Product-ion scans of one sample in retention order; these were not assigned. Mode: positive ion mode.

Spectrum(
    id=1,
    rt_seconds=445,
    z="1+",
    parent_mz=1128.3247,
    peaks=[(355.070, 999), (429.089, 946), (281.051, 621), (1128.313, 362), (221.085, 293), (503.108, 218), (341.019, 151), (295.104, 149), (369.123, 136), (207.034, 125), (577.122, 96), (430.091, 93), (147.066, 87), (356.069, 81), (415.034, 80), (282.052, 51), (416.038, 43), (504.105, 38), (266.996, 37), (489.051, 34), (1111.290, 30), (73.046, 28), (342.015, 26), (443.139, 25), (326.968, 23)]
)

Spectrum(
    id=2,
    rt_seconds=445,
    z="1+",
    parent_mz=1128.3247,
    peaks=[(1128.314, 999), (355.070, 368), (429.088, 328), (281.050, 122), (221.083, 100), (503.106, 81), (1111.275, 46), (369.124, 38), (430.087, 36), (356.071, 26), (295.104, 25), (577.123, 21), (1112.280, 20), (341.022, 19), (147.066, 18), (445.109, 16), (489.056, 16), (222.089, 15), (207.032, 15), (248.986, 14), (578.122, 13), (370.123, 11), (267.000, 11), (282.048, 8), (637.098, 8)]
)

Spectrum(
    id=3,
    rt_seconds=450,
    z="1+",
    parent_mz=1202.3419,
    peaks=[(355.070, 999), (429.088, 964), (221.084, 679), (503.108, 641), (281.050, 572), (295.102, 221), (369.122, 178), (341.016, 127), (147.065, 123), (73.046, 108), (356.070, 94), (415.034, 86), (207.031, 79), (430.089, 66), (282.053, 60), (504.107, 54), (577.124, 51), (1185.304, 39), (222.084, 30), (490.062, 24), (245.223, 23), (370.126, 23), (1186.305, 21), (489.060, 21)]
)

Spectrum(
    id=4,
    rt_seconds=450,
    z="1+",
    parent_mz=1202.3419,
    peaks=[(355.070, 999), (429.088, 899), (281.051, 652), (503.107, 642), (221.084, 284), (369.123, 204), (295.102, 194), (356.071, 185), (504.106, 166), (341.015, 146), (147.064, 145), (1185.311, 122), (430.088, 114), (415.037, 92), (282.053, 72), (207.029, 67), (577.123, 58), (474.993, 40), (73.045, 39), (1189.094, 34), (651.145, 31), (294.941, 22), (1197.316, 22), (460.946, 21), (370.125, 21), (296.101, 21)]
)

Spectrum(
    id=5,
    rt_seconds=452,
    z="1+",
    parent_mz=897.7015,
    peaks=[(897.693, 999), (91.052, 19), (301.217, 18), (95.085, 15), (601.527, 10), (619.471, 8), (571.463, 7), (618.460, 6)]
)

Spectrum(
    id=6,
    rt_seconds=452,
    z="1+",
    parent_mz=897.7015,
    peaks=[(897.692, 999), (641.515, 37), (277.216, 21), (825.959, 16), (603.524, 14), (880.697, 14), (575.475, 6)]
)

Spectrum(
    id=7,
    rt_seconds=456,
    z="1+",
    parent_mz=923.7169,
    peaks=[(923.708, 999), (189.163, 42), (355.068, 39), (107.084, 36), (351.226, 35), (744.967, 31), (207.034, 29), (623.519, 28), (649.556, 24), (281.048, 23), (237.074, 19), (111.116, 18), (621.491, 16), (896.614, 13), (669.542, 13), (603.504, 12), (601.513, 11), (429.096, 10), (265.253, 9), (605.530, 8), (595.473, 8)]
)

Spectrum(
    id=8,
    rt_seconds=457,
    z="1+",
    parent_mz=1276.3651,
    peaks=[(355.070, 999), (429.087, 649), (221.084, 538), (281.051, 503), (503.106, 483), (295.103, 248), (369.121, 120), (147.065, 119), (341.018, 111), (73.046, 78), (577.126, 68), (430.088, 63), (415.036, 60), (356.068, 55), (504.109, 43), (207.031, 35), (326.964, 34), (222.083, 22)]
)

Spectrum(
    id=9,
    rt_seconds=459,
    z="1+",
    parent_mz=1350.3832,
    peaks=[(355.070, 999), (429.089, 859), (221.085, 514), (281.051, 466), (503.108, 338), (295.103, 207), (369.122, 178), (207.032, 140), (356.068, 93), (577.129, 89), (430.088, 69), (341.017, 66), (504.111, 58), (73.048, 47), (147.066, 46), (651.147, 40), (282.053, 34), (415.033, 33), (266.996, 28), (475.005, 26), (222.083, 22)]
)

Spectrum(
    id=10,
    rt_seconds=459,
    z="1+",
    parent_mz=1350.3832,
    peaks=[(355.070, 999), (429.090, 834), (221.085, 608), (281.052, 537), (503.110, 531), (369.122, 225), (147.066, 178), (295.103, 168), (430.088, 148), (341.020, 140), (504.108, 96), (415.035, 88), (282.053, 87), (356.071, 54), (577.123, 48), (207.033, 47), (385.971, 27), (73.047, 26), (489.060, 24), (281.143, 22), (370.123, 22), (443.136, 20)]
)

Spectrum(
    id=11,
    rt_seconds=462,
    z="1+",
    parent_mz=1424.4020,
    peaks=[(355.069, 999), (429.088, 824), (221.084, 737), (281.049, 623), (503.106, 560), (295.101, 396), (369.121, 237), (341.015, 136), (504.104, 95), (356.073, 93), (415.035, 86), (430.086, 58), (207.031, 57), (73.047, 47), (577.124, 42), (222.083, 39), (282.056, 37), (370.122, 35), (208.026, 34), (296.107, 32), (947.203, 30), (401.989, 25), (147.063, 24)]
)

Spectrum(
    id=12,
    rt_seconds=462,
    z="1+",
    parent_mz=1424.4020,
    peaks=[(429.087, 999), (355.068, 659), (503.108, 413), (281.051, 384), (221.084, 358), (341.017, 238), (295.100, 224), (356.066, 137), (207.033, 110), (415.038, 83), (147.063, 60), (577.119, 53), (369.119, 49), (1096.255, 47), (73.047, 45), (504.111, 42), (223.064, 23), (563.069, 23), (578.120, 21)]
)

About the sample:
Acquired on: 6560 Q-TOF LC/MS
Study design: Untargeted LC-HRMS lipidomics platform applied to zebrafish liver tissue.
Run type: pooled QC
Study: Lipidomics of zebrafish liver tissues
Tags: lipidomics
